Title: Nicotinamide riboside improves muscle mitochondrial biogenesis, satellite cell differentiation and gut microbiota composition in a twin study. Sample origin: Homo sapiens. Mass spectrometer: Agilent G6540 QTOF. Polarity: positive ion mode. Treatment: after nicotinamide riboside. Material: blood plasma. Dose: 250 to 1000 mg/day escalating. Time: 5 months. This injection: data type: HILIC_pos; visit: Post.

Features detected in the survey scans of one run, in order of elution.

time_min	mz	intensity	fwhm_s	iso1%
4.88	570.456	1.5e3	86	-
4.88	329.997	1.4e3	3	-
4.88	533.957	1.4e3	2	-
4.88	104.053	9.8e2	2	-
4.88	601.944	7.7e2	2	-
4.88	873.896	6.4e2	2	-
4.88	685.432	3.8e2	13	-
4.89	182.079	1.8e3	3	-
4.89	194.022	1.6e3	3	-
4.89	144.102	1.1e3	6	-
4.89	465.971	7.4e2	2	-
4.89	142.098	5.5e2	17	-
4.89	198.053	4.9e2	3	-
4.89	139.049	3.7e2	8	-
4.90	452.393	1.3e3	48	-
4.90	614.482	8.5e2	42	-
4.90	406.328	7.7e2	12	-
4.90	513.419	4.9e2	19	-
4.90	199.127	4.8e2	7	-
4.91	692.834	1.1e3	10	-
4.91	540.445	9.1e2	59	-
4.91	105.954	8.6e2	12	-
4.91	540.888	8.4e2	9	-
4.91	409.370	5.7e2	12	-
4.91	527.438	5.2e2	4	-
4.91	966.778	4.5e2	5	-
4.92	488.871	1.1e3	12	-
4.92	146.118	9.8e2	4	-
4.92	352.897	9.4e2	12	-
4.92	559.515	5.4e2	17	-
4.92	571.460	5.2e2	12	-
4.92	407.329	4.8e2	9	-
4.92	158.067	4.1e2	10	-
4.93	1022.738	4.9e2	4	-
4.93	316.320	4.3e2	12	-
4.93	339.344	3.9e2	8	-
4.94	377.326	8.7e2	22	-
4.94	218.920	7.8e2	8	-
4.94	237.170	7.8e2	13	-
4.94	682.804	3.8e2	7	-
4.95	468.388	1.3e3	31	-
4.95	420.885	1.2e3	10	-
4.95	624.845	9.1e2	12	-
4.95	422.880	5.0e2	9	-
4.95	694.829	4.6e2	7	-
4.95	300.203	4.2e2	6	-
4.95	497.424	4.2e2	13	-
4.95	262.254	3.8e2	8	-
4.96	380.337	9.6e2	62	-
4.96	490.867	5.3e2	10	-
4.96	336.311	4.8e2	15	-
4.96	111.091	4.8e2	11	-
4.96	422.886	4.4e2	5	-
4.96	333.299	4.0e2	8	-
4.96	286.907	3.9e2	3	-
4.97	103.955	1.6e3	13	-
4.97	424.363	1.4e3	123	25
4.97	413.267	1.1e3	16	-
4.97	556.858	1.1e3	11	-
4.97	750.792	4.5e2	5	-
4.97	311.311	4.3e2	12	-
4.98	439.381	8.3e2	28	-
4.98	251.184	7.5e2	4	-
4.98	391.341	5.0e2	6	-
4.99	216.923	2.1e3	12	-
4.99	160.097	2.1e3	3	-
4.99	168.122	1.1e3	5	-
4.99	615.486	4.6e2	32	-
4.99	628.494	4.5e2	14	-
5.00	266.223	8.2e2	4	-
5.00	284.910	7.4e2	5	-
5.00	89.059	4.2e2	10	-
5.01	527.433	8.1e2	13	-
5.01	707.491	4.7e2	15	-
5.01	227.164	4.5e2	5	-
5.02	348.974	1.7e3	6	-
5.02	497.420	5.0e2	6	-
5.02	122.053	4.0e2	10	-
5.03	241.155	1.8e3	26	-
5.03	228.196	7.5e2	7	-
5.03	435.320	6.4e2	7	-
5.04	259.005	1.8e3	4	-
5.04	571.036	1.6e3	2	-
5.04	381.029	1.5e3	2	-
5.04	215.138	1.2e3	4	-
5.04	396.038	1.1e3	3	-
5.04	326.995	9.5e2	3	-
5.04	1141.062	7.6e2	2	-
5.04	469.394	6.4e2	10	-
5.04	379.012	5.0e2	3	-
5.04	169.036	4.5e2	2	-
5.05	280.987	2.0e3	4	-
5.05	408.367	1.4e3	19	-
5.05	470.994	7.4e2	3	-
5.05	256.175	4.2e2	9	-
5.05	370.060	3.8e2	4	-
5.06	526.431	2.0e3	100	-
5.06	270.958	1.2e3	7	-
5.06	382.380	8.9e2	15	-
5.06	538.983	7.4e2	4	-
5.06	150.113	5.0e2	2	-
5.06	145.097	4.8e2	17	-
5.07	310.310	1.3e3	32	-
5.07	362.925	6.1e2	9	-
5.07	571.459	5.2e2	12	-
5.07	392.287	4.2e2	12	-
5.08	226.951	1.9e3	6	-
5.08	350.326	1.3e3	36	-
5.08	294.938	9.4e2	11	-
5.08	193.143	7.8e2	3	-
5.08	430.913	5.0e2	4	-
5.08	557.444	4.7e2	16	-
5.08	145.985	4.0e2	6	-
5.09	180.049	2.0e3	4	-
5.09	158.067	8.8e2	5	-
5.09	210.161	6.0e2	10	-
5.09	352.896	4.6e2	6	-
5.09	414.269	4.1e2	15	-
5.09	170.127	4.1e2	9	-
5.09	111.091	3.8e2	6	-
5.10	391.284	1.2e3	4	-
5.10	239.149	8.1e2	13	-
5.10	425.366	4.3e2	36	-
5.10	223.116	4.1e2	3	-
5.10	226.190	3.9e2	6	-
5.10	267.181	3.8e2	7	-
5.11	140.068	1.6e3	4	-
5.11	216.922	1.4e3	9	-
5.11	55.054	1.3e3	2	-
5.11	227.175	6.0e2	32	-
5.11	284.908	5.5e2	13	-
5.12	103.039	8.7e2	3	-
5.12	125.020	7.1e2	2	-
5.12	130.086	6.7e2	3	-
5.12	192.061	4.7e2	2	-
5.13	296.008	1.8e3	3	-
5.13	60.081	1.4e3	3	-
5.13	359.122	1.3e3	4	-
5.13	228.022	1.3e3	3	-
5.13	217.993	6.8e2	4	-
5.13	513.415	6.3e2	6	-
5.13	363.995	4.8e2	3	-
5.13	453.398	4.8e2	38	-
5.13	363.310	4.4e2	10	-
5.13	212.174	4.3e2	7	-
5.13	156.947	3.9e2	7	-
5.14	430.160	1.9e3	5	31
5.14	154.027	1.2e3	2	-
5.14	483.408	8.4e2	45	-
5.14	114.055	6.1e2	24	-
5.14	599.232	5.7e2	4	-
5.14	386.122	5.4e2	4	-
5.14	162.580	4.6e2	4	-
5.14	309.222	3.8e2	6	-
5.15	158.092	5.5e2	4	-
5.15	409.370	4.3e2	7	-
5.15	266.171	3.8e2	6	-
5.16	168.063	1.7e3	4	-
5.16	150.113	7.1e2	4	-
5.16	172.106	5.5e2	4	-
5.16	227.152	5.3e2	6	-
5.17	190.118	1.6e3	2	-
5.17	59.060	7.8e2	10	-
5.17	663.449	6.3e2	7	-
5.17	559.514	6.0e2	20	-
5.17	428.381	4.7e2	5	-
5.17	537.532	4.7e2	11	-
5.18	119.015	9.1e2	2	-
5.18	308.294	6.0e2	9	-
5.19	228.194	8.9e2	7	-
5.19	339.344	5.3e2	19	-
5.19	435.319	5.3e2	5	-
5.19	157.133	4.2e2	5	-
5.19	134.967	4.1e2	3	-
5.20	251.185	5.9e2	4	-
5.20	628.496	4.3e2	20	-
5.20	679.502	4.0e2	5	-
5.21	395.356	6.8e2	28	-
5.21	409.368	5.7e2	9	-
5.21	316.319	4.9e2	12	-
5.21	707.488	4.8e2	7	-
5.21	383.398	4.3e2	7	-
5.21	276.194	3.9e2	10	-
5.22	215.138	2.1e3	3	-
5.22	130.086	1.6e3	4	-
5.22	644.492	5.3e2	17	-
5.22	351.328	4.2e2	14	-
5.23	228.196	9.1e2	16	-
5.23	256.175	6.6e2	15	-
5.23	142.097	6.0e2	10	-
5.23	242.223	4.5e2	21	-
5.23	115.086	4.2e2	6	-
5.24	322.284	5.5e2	20	-
5.24	105.073	4.4e2	6	-
5.25	205.066	1.1e3	4	-
5.25	408.367	1.0e3	11	-
5.25	250.177	8.7e2	37	-
5.25	212.173	5.7e2	6	-
5.25	155.080	4.6e2	4	-
5.25	131.162	4.0e2	6	-
